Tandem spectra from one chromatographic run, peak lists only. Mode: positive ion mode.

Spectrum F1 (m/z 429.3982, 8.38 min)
ABUNDANT	109.1006
LESS ABUNDANT	427.3009
LOW ABUNDANCE	393.3664 371.3333 312.3050 169.0347 127.1106 110.1030 81.0707

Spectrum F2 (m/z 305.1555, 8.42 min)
ABUNDANT	305.1574
LESS ABUNDANT	303.1517 275.0669 245.7904 213.0514 157.0833 113.0571 80.0484 80.0334
LOW ABUNDANCE	243.1515

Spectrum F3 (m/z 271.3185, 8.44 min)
ABUNDANT	271.3170
LESS ABUNDANT	163.1500 108.9956 86.1035

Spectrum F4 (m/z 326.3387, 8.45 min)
ABUNDANT	284.2935
LESS ABUNDANT	285.2975
LOW ABUNDANCE	324.3264 301.0658 286.3118 286.1686 285.1727 284.7513 284.2581 199.1601 193.1203 184.2058

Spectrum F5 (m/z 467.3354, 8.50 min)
ABUNDANT	467.3317
LESS ABUNDANT	465.2077 452.3700 423.9393 252.2724 177.1131
LOW ABUNDANCE	465.3589 465.2804 441.3247 421.1715 376.1782 370.1963 205.2000 77.0063

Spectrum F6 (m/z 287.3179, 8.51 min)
ABUNDANT	285.2979
LESS ABUNDANT	285.3392 285.2693 245.1427 174.9572 100.1115

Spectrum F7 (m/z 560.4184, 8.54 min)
ABUNDANT	558.4381 557.4382
LESS ABUNDANT	175.1325
LOW ABUNDANCE	558.3464 515.3063 508.4717 251.1841 233.1876 154.1265 117.0928 115.1092 101.0968 97.1034 86.0586

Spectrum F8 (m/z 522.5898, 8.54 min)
ABUNDANT	520.5494 461.3651 417.3601 416.0370 339.3142 311.2969 271.3222 270.3154 190.9087 155.0872 149.0571 148.0427 121.1048 89.0579

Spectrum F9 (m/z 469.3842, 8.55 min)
ABUNDANT	469.3858
LESS ABUNDANT	467.5337 466.5340
LOW ABUNDANCE	467.3369 467.2088 466.4743 410.3654 402.7212 361.1601 243.7235 242.2806 177.1101 155.0870 107.0689

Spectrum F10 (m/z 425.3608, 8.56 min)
ABUNDANT	425.3597
LOW ABUNDANCE	423.1827 394.3153 364.1776 341.0316 305.3215 280.9974 215.1217 212.1057 189.1221 185.1312 113.0583 87.0424 86.0954

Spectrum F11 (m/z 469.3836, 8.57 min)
ABUNDANT	469.3845
LESS ABUNDANT	466.5337
LOW ABUNDANCE	467.5347 467.3902 467.3434 467.2679 449.3931 425.4144 407.3186 407.2458 363.0714 313.2757 97.1012 89.0621

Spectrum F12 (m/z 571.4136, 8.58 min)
ABUNDANT	571.4180 569.4064 173.1563
LESS ABUNDANT	243.1757 227.2009 214.1567 185.1377 175.1307 115.1104 86.0594
LOW ABUNDANCE	430.3292 357.2507 203.1637 117.0920

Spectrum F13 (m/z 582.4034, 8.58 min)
ABUNDANT	582.4046
LESS ABUNDANT	580.4766 567.5072 311.2932 310.3034 280.2587 272.1961
LOW ABUNDANCE	561.4761 525.3045 283.2692 247.1174 227.2042 221.1317 82.0368

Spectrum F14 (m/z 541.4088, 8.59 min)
ABUNDANT	541.4033
LESS ABUNDANT	87.0430
LOW ABUNDANCE	539.4211 538.8622 538.7932 538.2516 313.3029 300.3079 282.2827 264.2570 227.1986 201.1410 173.1518 85.0999

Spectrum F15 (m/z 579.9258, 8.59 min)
ABUNDANT	571.4071 293.2386 173.1522
LESS ABUNDANT	311.3029 261.2609 243.1762 231.2101 231.1877 228.2176 225.0030 214.1524 178.1319 137.1311 95.0895

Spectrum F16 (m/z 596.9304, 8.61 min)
ABUNDANT	227.2008
LESS ABUNDANT	595.4211 595.3878 310.3110 228.2021
LOW ABUNDANCE	458.8025 311.3088 309.3221 299.2437 272.2358 261.1729 157.9629 141.1263 99.0849

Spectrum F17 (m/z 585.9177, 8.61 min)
ABUNDANT	227.2000
LESS ABUNDANT	582.8871 582.4031
LOW ABUNDANCE	584.3980 583.4210 583.3814 583.2847 567.4961 549.5142 359.2699 309.2785 255.2285 228.2064 123.1134

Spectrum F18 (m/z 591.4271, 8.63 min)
ABUNDANT	588.8914 588.3846 227.1992
LESS ABUNDANT	589.3945 339.3273 310.3094
LOW ABUNDANCE	589.8890 588.5068 588.3404 311.2981 310.2427 255.2237 233.1736 213.1434

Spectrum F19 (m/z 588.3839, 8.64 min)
ABUNDANT	588.3868 227.2000
LESS ABUNDANT	586.4109 585.9102 228.2040
LOW ABUNDANCE	585.3892 567.4897 550.4941 311.2893 255.2282 199.1685

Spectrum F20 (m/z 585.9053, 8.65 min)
ABUNDANT	227.2016
LESS ABUNDANT	585.9014 228.2042
LOW ABUNDANCE	583.4099 582.4164 284.2710 283.2634 229.2108 199.1662 183.1728 133.0859 125.1351 117.0563 95.0872

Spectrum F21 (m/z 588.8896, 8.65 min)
ABUNDANT	588.8862 227.1995
LESS ABUNDANT	586.4142 585.9080 228.1985
LOW ABUNDANCE	586.9015 311.2935 310.3154 279.1828 255.2332 199.1676 171.1404 115.0786 83.0837

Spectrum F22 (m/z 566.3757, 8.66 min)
ABUNDANT	566.3737 227.2005
LESS ABUNDANT	564.3980
LOW ABUNDANCE	563.8900 563.3817 464.8104 310.3145 282.2840 228.2021 199.1691 194.1447 173.1486 133.0824 89.0593

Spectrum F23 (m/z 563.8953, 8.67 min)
ABUNDANT	227.1992
LESS ABUNDANT	563.8969 561.3303 228.2007
LOW ABUNDANCE	562.3575 562.3230 457.1665 363.1668 327.3368 311.3114 310.3102 282.2748 257.1818 199.1636

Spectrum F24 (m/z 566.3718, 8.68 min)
ABUNDANT	566.3774 227.2000
LOW ABUNDANCE	564.3886 563.8837 327.3530 327.3259 311.2946 310.3108 309.3247 301.2132 282.2772 256.2368 250.9016 228.2033

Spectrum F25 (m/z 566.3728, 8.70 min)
ABUNDANT	566.3747
LESS ABUNDANT	228.2056 227.2007
LOW ABUNDANCE	564.3977 563.9093 563.8787 333.1882 311.3176 310.3111 299.3090 296.2761 283.2664 282.2795 256.2411

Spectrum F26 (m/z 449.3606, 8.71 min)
ABUNDANT	449.3605
LESS ABUNDANT	447.2907
LOW ABUNDANCE	438.7795 417.2574 399.7788 361.0276 295.1849 273.2618 239.1462 226.0506 177.0937 133.0878 81.0687 76.0416

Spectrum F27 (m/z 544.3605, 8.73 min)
ABUNDANT	544.3643
LESS ABUNDANT	227.1990
LOW ABUNDANCE	542.3752 541.3864 524.3694 228.1991 199.1775 174.1394 142.1263 139.0729 117.0879 89.0596 85.0989 81.0304

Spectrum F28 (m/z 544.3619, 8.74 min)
ABUNDANT	544.3565
LESS ABUNDANT	542.3871 228.2003 227.1995
LOW ABUNDANCE	541.3707 365.1356 345.0101 315.0843 263.1597 196.1391 157.1300 139.0703 121.0650 117.0900

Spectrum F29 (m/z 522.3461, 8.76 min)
ABUNDANT	522.3461
LESS ABUNDANT	227.1987
LOW ABUNDANCE	519.3159 488.9066 403.3136 312.3214 312.2942 284.2682 275.2264 254.1438 199.1666 135.1195 104.1074 89.0617

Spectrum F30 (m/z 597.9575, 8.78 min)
ABUNDANT	173.1514 117.0908 115.1100
LESS ABUNDANT	596.3652 595.4028 595.0812 311.3051 286.2842 243.1780 214.1547 175.1360 174.1584 157.1169 133.0872

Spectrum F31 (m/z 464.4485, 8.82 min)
ABUNDANT	419.3577 337.1472 314.2326 265.2703 264.2714 243.2640 227.2014 223.0632 216.1768 202.1287
LESS ABUNDANT	462.3331 422.3610 282.2834 105.0684

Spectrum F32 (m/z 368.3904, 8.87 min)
ABUNDANT	366.3755 285.0103 282.2755 228.2333 138.0568 97.1029
LESS ABUNDANT	366.3246 233.1750

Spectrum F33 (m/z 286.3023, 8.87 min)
ABUNDANT	284.3310 284.3059 268.3009 184.1251 113.0551 91.0515 85.0991
LESS ABUNDANT	142.1539 98.9832

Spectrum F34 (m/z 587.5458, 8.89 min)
ABUNDANT	587.5507
LESS ABUNDANT	585.4687 584.4230 117.0895
LOW ABUNDANCE	585.2557 583.4043 572.3946 558.0212 367.3669 309.2248 286.0535 254.2568 205.1223 87.0408

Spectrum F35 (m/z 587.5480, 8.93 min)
ABUNDANT	587.5463
LOW ABUNDANCE	585.5382 585.4712 585.4006 584.4440 541.0068 293.7071 289.0972 246.9262 199.2100 171.1451 144.0795 101.0988 87.0427

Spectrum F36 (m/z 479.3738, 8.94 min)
ABUNDANT	98.9832
LESS ABUNDANT	479.3739
LOW ABUNDANCE	467.2970 462.4270 436.3774 436.2865 435.3611 319.7935 309.2726 309.1087 267.1644 253.0404 211.2122 116.9961

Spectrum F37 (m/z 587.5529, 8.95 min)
ABUNDANT	587.5499
LESS ABUNDANT	586.0474 585.4667
LOW ABUNDANCE	585.4255 584.4283 475.8346 392.0627 386.3609 348.2569 267.9382 227.2006 195.1445 143.0864 118.0742

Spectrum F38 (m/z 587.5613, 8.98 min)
ABUNDANT	585.4821 585.3980 571.3991 568.5255 558.0264 550.5352 389.3470 267.2777 264.2684 227.2017 227.1208 215.1840 173.1206 103.0095

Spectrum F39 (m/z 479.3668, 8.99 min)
ABUNDANT	479.3737 98.9844
LOW ABUNDANCE	476.3534 465.3874 435.3512 317.8657 291.2104 268.1765 267.1727 210.1561 113.1225 99.0786 96.0860 89.0579

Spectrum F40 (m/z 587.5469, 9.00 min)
ABUNDANT	587.5507
LOW ABUNDANCE	585.5707 585.4541 585.3649 567.5170 549.5310 545.3540 531.2527 367.2803 349.2692 281.2476 271.1936 247.1656 147.1150

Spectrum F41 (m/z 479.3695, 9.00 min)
ABUNDANT	479.3740 98.9845
LESS ABUNDANT	435.3589 267.1733
LOW ABUNDANCE	336.2531 327.1182 313.1856 283.2679 268.1706 256.3002 253.8033 237.1219 183.2167 89.0600

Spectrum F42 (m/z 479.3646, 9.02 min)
ABUNDANT	479.3689 98.9854
LESS ABUNDANT	435.3612
LOW ABUNDANCE	477.3102 477.2805 476.2827 306.3365 267.1722 187.1197 177.1269 138.0665 116.9938 98.9643 85.0980

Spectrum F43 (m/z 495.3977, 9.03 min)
ABUNDANT	98.9844
LESS ABUNDANT	267.1683
LOW ABUNDANCE	495.3983 492.4472 453.3115 436.3654 435.3561 421.3613 374.2920 359.3725 354.8197 269.0382 203.1191 199.1719

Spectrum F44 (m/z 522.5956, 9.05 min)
ABUNDANT	522.5969
LOW ABUNDANCE	520.5861 504.9050 353.2296 348.7773 283.2791 270.3039 264.1476 223.0634 206.9159 200.1258 190.8971 183.1725 125.1314

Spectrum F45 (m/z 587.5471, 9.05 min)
ABUNDANT	587.5488
LOW ABUNDANCE	585.4564 485.6625 475.1910 434.8532 421.8932 311.2915 262.7181 260.2448 173.1418 133.0878 123.0759 108.0490 87.0477

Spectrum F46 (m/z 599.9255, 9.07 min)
ABUNDANT	255.2274 227.2007
LESS ABUNDANT	599.9206 597.9435 597.4306 393.3832 256.2349 244.8566 217.0072 133.0895 87.0437
LOW ABUNDANCE	189.1143 179.0056 99.0793

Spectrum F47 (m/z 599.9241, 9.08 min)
ABUNDANT	599.9313 255.2285 227.1979
LESS ABUNDANT	87.0455 81.0321
LOW ABUNDANCE	597.3655 405.3916 319.1039 315.2130 311.2883 301.1996 267.1316 175.1312 130.0924

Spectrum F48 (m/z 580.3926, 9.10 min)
ABUNDANT	580.3902
LESS ABUNDANT	310.3051 255.2253 227.2006
LOW ABUNDANCE	578.4136 561.4972 323.3109 319.1909 296.2570 279.2267 258.1706 228.2103 215.1417 103.0428

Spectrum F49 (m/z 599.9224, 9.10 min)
ABUNDANT	599.9229 255.2291
LESS ABUNDANT	597.4029 261.1711 256.2277 227.2011
LOW ABUNDANCE	407.2885 301.6940 244.1690 239.2390 228.2070 171.1362 117.0885 87.0414

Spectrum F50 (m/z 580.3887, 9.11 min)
ABUNDANT	580.3865
LESS ABUNDANT	577.8997 255.2270
LOW ABUNDANCE	578.4222 577.4043 561.4878 324.2910 313.2700 285.2970 277.2162 227.1985 209.1517 175.1326 147.0764

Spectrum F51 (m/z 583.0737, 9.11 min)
ABUNDANT	580.8890 580.3932
LESS ABUNDANT	581.3854 244.1728
LOW ABUNDANCE	581.5220 581.1361 563.5522 558.0181 535.5303 228.8185 199.1700 168.1240 117.0898 87.0433

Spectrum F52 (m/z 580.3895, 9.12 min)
ABUNDANT	580.3918
LESS ABUNDANT	255.2323 227.2001
LOW ABUNDANCE	578.4177 577.3890 233.1721 215.1426 177.1094 175.1323 117.0915 109.1028 107.9591 87.0403 81.0303

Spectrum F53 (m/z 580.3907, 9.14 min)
ABUNDANT	580.3942
LESS ABUNDANT	337.2318 310.3130 255.2308 227.2038 157.1056
LOW ABUNDANCE	578.4279 577.9359 577.3618 577.2866 215.1403 213.1948 199.1682 117.0904

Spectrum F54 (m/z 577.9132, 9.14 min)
ABUNDANT	255.2345 227.2017 117.0900
LESS ABUNDANT	577.9176 575.3776 351.6991 283.2687 256.2337 244.1602 228.2039 227.1813 221.8250 135.1186 81.0309

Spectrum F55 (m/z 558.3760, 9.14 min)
ABUNDANT	558.3784 357.2745
LESS ABUNDANT	556.3824 556.3588 555.4510 503.3136 358.2856 328.2080 283.2757 274.2182 255.2352 227.1963 175.1341 124.0870

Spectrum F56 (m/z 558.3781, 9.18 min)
ABUNDANT	558.3784 124.0871
LESS ABUNDANT	556.3983 556.3586 515.2960 261.1763 255.2303 227.1953 220.8920 203.1188 125.0743
LOW ABUNDANCE	539.4418 256.2342 124.1169

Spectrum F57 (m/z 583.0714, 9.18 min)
ABUNDANT	580.8915 580.3802 117.0909
LESS ABUNDANT	581.3273 580.5435 447.3003 331.2342 284.8749 215.1512 175.1384 171.1382 115.0748 99.0416 81.0311

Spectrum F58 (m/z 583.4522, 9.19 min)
ABUNDANT	583.4542 581.4402
LESS ABUNDANT	580.8829 186.1241
LOW ABUNDANCE	581.3731 580.3929 564.3795 563.5300 302.2020 256.1073 244.1660 159.1156 118.0948 81.0295

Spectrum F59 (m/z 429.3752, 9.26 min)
ABUNDANT	429.3756 427.3020
LESS ABUNDANT	167.0694 165.0911 165.0532
LOW ABUNDANCE	345.2736 305.2214 207.0949 195.1053 185.0972 177.0896 163.1138 162.0665 137.0585

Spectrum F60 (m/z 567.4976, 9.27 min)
ABUNDANT	565.5677 310.3101 282.2771
LESS ABUNDANT	567.4913 327.3400 311.3125 309.3274 283.2832
LOW ABUNDANCE	565.3314 550.5066 312.3024 299.3010 281.2939 190.9040

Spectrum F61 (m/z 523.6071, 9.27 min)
ABUNDANT	523.6023
LOW ABUNDANCE	521.3159 520.0634 479.3247 394.3685 330.0844 255.2393 247.1936 227.1962 190.9003 168.9226 155.1307 149.0931 82.0653

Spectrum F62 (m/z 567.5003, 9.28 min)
ABUNDANT	565.5675 310.3085 282.2787
LESS ABUNDANT	309.3280 283.2813
LOW ABUNDANCE	567.4979 329.3396 327.3383 311.3173 299.3039 299.2487 281.2928 157.1216

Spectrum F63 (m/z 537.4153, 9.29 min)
ABUNDANT	537.4167 282.2820
LESS ABUNDANT	198.9109
LOW ABUNDANCE	535.3156 372.1099 299.3138 284.2525 283.2821 281.2948 254.2405 199.1227 143.1140 142.0255 87.0404

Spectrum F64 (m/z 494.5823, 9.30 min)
ABUNDANT	98.9836
LESS ABUNDANT	457.3421 435.3731 187.0358
LOW ABUNDANCE	492.7764 492.5490 459.4578 454.3431 452.3943 330.1694 286.9150 251.1406 226.8870 203.1273

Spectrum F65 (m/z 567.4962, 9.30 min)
ABUNDANT	565.5702 310.3109 282.2794
LESS ABUNDANT	311.3143 299.3073 283.2841 281.2942
LOW ABUNDANCE	567.4909 565.3397 371.1682 327.3368 309.3216 300.3163 227.2053

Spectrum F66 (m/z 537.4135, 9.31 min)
ABUNDANT	537.4159 282.2767
LESS ABUNDANT	299.3028 283.2807
LOW ABUNDANCE	465.3033 395.3788 380.9382 285.3174 281.3104 279.2330 256.7617 231.1640 224.0559 208.9006

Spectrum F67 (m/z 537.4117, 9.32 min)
ABUNDANT	537.4115 282.2766
LESS ABUNDANT	299.2997
LOW ABUNDANCE	535.6201 535.2773 370.3328 295.2547 285.2956 284.2918 283.2758 281.2955 270.2813 264.2671 213.1342

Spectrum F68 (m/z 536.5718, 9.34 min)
ABUNDANT	536.5712
LESS ABUNDANT	282.2772
LOW ABUNDANCE	534.5150 533.3315 496.7897 286.3018 284.2927 283.2767 281.3023 256.2566 256.2316 223.0604 199.1283 118.0912

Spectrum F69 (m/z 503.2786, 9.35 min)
ABUNDANT	503.2804
LESS ABUNDANT	149.1298
LOW ABUNDANCE	501.5295 501.3459 457.2736 399.2231 359.2060 335.2479 324.2984 318.3560 235.1786 165.1136 163.1431 135.0743

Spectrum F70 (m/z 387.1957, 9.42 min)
ABUNDANT	387.1992
LESS ABUNDANT	385.2483
LOW ABUNDANCE	385.3537 385.3037 385.1533 371.2246 343.1864 342.1916 341.1918 193.1996 173.0996 151.0280 149.1451 149.1207

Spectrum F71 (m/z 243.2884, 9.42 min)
ABUNDANT	243.2900
LOW ABUNDANCE	226.2187 189.1583 123.1195

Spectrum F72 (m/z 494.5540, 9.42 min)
ABUNDANT	98.9831
LESS ABUNDANT	491.5839 457.3430 435.3661 318.7982 283.2654 267.1640 242.2972 86.1076
LOW ABUNDANCE	453.3466 326.8048 125.0710 116.9969 98.9626

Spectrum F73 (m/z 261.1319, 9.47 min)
ABUNDANT	261.1283
LOW ABUNDANCE	208.0780 133.0688 109.0991

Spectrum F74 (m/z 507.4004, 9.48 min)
ABUNDANT	507.4066
LESS ABUNDANT	505.3395 505.2823 504.2869 282.2809 254.2381
LOW ABUNDANCE	505.2383 465.0247 423.2378 381.3514 315.2851 133.0841 127.1104 115.0719

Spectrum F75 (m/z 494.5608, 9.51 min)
ABUNDANT	494.5656
LOW ABUNDANCE	478.4900 435.3601 435.3201 409.2044 330.9533 271.1382 270.3154 267.1622 242.2815 202.1490 175.1504 98.9842 81.0655

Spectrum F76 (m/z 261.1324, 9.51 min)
ABUNDANT	175.1008 175.0667 148.0754 147.0695 90.9754

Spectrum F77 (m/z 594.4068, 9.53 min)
ABUNDANT	594.4037
LESS ABUNDANT	591.9088 367.2698 310.3181 283.2617 227.1996 133.0821
LOW ABUNDANCE	345.1468 299.2568 261.1720 256.9745 253.2225 115.0787 83.0850

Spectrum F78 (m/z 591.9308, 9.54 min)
ABUNDANT	589.3810 227.1994
LESS ABUNDANT	589.4406 443.3237 356.0736 348.2561 313.2673 310.3107 283.2684 230.1471 215.1480 185.1157 184.0690
LOW ABUNDANCE	137.0547

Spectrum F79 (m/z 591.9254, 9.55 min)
ABUNDANT	590.3999 310.3139 283.2556 227.1996 177.1224
LESS ABUNDANT	591.9319 590.3448 589.3983 589.3550 588.3946 508.2606 359.2407 333.2718 255.2243

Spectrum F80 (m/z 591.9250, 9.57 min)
ABUNDANT	591.9210 589.3508 588.5469 555.4352 283.2636 227.1938 87.0467
LESS ABUNDANT	590.3904 589.5424 373.2563 310.3185 156.1376 124.0868 115.0803

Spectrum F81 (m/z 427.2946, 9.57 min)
ABUNDANT	424.3517 280.0388 165.0928 111.0802 109.1012
LESS ABUNDANT	425.2932 408.3494 336.3283 265.2335 203.1021 177.0859 142.0702

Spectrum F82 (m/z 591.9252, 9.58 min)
ABUNDANT	589.3604 433.3011 283.2707 227.2043
LESS ABUNDANT	588.5487 571.4893 451.3866 353.2142 285.0112 255.2155 199.1677 144.0753 95.0844 81.0313

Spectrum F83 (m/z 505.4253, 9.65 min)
ABUNDANT	505.4240 503.2853
LOW ABUNDANCE	503.1744 503.1374 502.4655 458.2781 457.2726 447.2748 397.9338 299.2908 295.7006 282.2747 281.8643 165.1609

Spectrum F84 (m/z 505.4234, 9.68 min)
ABUNDANT	505.4267 503.2847
LESS ABUNDANT	457.2768 254.2462
LOW ABUNDANCE	503.3336 503.1989 502.3816 446.4787 399.2360 391.2112 358.3107 282.2854 175.0975 133.0847

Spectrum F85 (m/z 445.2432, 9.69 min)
ABUNDANT	445.2396
LESS ABUNDANT	443.3357 443.2907
LOW ABUNDANCE	443.4312 443.2504 399.2296 373.2834 364.1798 343.9923 341.1953 291.2126 223.0374 188.9706 165.0855

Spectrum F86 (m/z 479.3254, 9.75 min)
ABUNDANT	479.3242
LESS ABUNDANT	116.9943 98.9825
LOW ABUNDANCE	399.7746 329.1499 311.1411 310.0701 283.2827 283.1840 227.1983 159.1167 147.0376 124.9374 98.9691

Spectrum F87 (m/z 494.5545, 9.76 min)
ABUNDANT	267.1739 98.9834
LESS ABUNDANT	491.3050 471.7951 452.8039 435.3586 375.1864 329.9846 193.1531 101.0757 90.0653 87.0415
LOW ABUNDANCE	490.7800 438.2108

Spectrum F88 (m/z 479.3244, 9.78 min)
ABUNDANT	479.3219
LOW ABUNDANCE	477.2755 458.9871 440.4711 435.3607 419.2393 385.0269 311.1350 267.1697 177.1176 124.9369 116.9915 100.9884 98.9845

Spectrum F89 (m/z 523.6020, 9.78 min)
ABUNDANT	523.6008
LESS ABUNDANT	190.9001
LOW ABUNDANCE	520.3237 503.2323 479.3319 403.2668 332.8409 302.0702 270.3177 244.0591 90.0564 89.0619 89.0515 87.0562

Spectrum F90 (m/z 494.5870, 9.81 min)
ABUNDANT	98.9853
LESS ABUNDANT	435.3549 336.7993 230.1263
LOW ABUNDANCE	492.5785 451.9589 433.1973 406.9992 283.2617 267.1833 229.9886 176.1474 158.9607 123.1155

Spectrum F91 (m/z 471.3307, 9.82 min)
ABUNDANT	471.3260
LOW ABUNDANCE	468.4756 468.3508 468.3047 300.9738 295.0785 283.2637 222.1204 215.0630 203.7908 190.8990 176.0554 109.0948 85.1012

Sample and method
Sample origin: Homo sapiens
Acquired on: maXis
Study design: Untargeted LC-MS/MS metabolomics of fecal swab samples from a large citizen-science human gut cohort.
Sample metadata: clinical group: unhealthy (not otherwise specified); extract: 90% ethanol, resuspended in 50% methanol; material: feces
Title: AmericanGut3K dataset
Keywords: Fecal
MassIVE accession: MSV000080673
